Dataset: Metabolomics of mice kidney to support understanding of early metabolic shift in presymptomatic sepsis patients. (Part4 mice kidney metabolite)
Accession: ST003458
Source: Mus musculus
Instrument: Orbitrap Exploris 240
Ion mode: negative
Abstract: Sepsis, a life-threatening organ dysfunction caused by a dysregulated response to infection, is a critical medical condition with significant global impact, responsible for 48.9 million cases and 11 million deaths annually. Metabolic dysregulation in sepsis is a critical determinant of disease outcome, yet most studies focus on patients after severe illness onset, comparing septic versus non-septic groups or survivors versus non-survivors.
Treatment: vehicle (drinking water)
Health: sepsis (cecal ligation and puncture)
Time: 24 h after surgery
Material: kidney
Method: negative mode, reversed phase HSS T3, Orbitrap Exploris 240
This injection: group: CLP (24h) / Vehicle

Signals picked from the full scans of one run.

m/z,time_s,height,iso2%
223.901,764,1.1e5,-
425.170,766,5.7e4,-
175.962,771,6.6e4,-
223.902,779,1.2e5,-
526.137,780,8.1e4,-
429.267,781,9.2e4,-
474.192,781,2.7e5,-
477.141,781,2.7e5,35
492.108,781,1.1e5,-
532.151,781,7.5e4,-
300.920,781,7.0e4,-
542.179,781,6.3e4,-
486.193,781,6.3e4,-
487.170,782,1.3e5,-
458.128,782,8.5e4,-
546.195,782,5.6e4,-
536.166,783,1.1e5,-
766.053,783,1.1e5,37
490.112,783,1.0e5,-
513.117,783,5.8e4,-
201.859,787,9.2e4,-
198.864,787,5.9e4,-
223.901,802,1.1e5,-
322.878,803,9.8e4,-
175.962,819,7.4e4,-
223.901,830,1.2e5,-
212.921,835,5.6e4,-
462.878,837,7.1e4,-
507.876,840,5.9e4,-
223.901,841,9.5e4,-
123.902,842,2.3e5,-
223.901,843,1.1e5,-
198.864,857,5.7e4,-
223.901,858,1.1e5,-
223.901,860,9.8e4,-
462.878,860,6.9e4,-
383.189,866,3.9e5,-
402.163,866,3.1e5,26
480.180,866,8.9e4,-
428.187,866,7.6e4,-
466.161,866,6.8e4,-
355.158,866,6.1e4,-
446.103,867,7.7e4,-
410.198,867,7.3e4,-
444.106,867,7.1e4,-
474.192,868,3.4e5,-
450.184,868,1.4e5,-
440.155,868,6.8e4,-
464.164,868,1.9e5,-
454.135,868,1.4e5,-
460.213,869,1.9e5,-
470.198,869,7.3e4,-
456.131,870,1.0e5,-
487.170,870,6.8e4,-
473.191,870,6.0e4,-
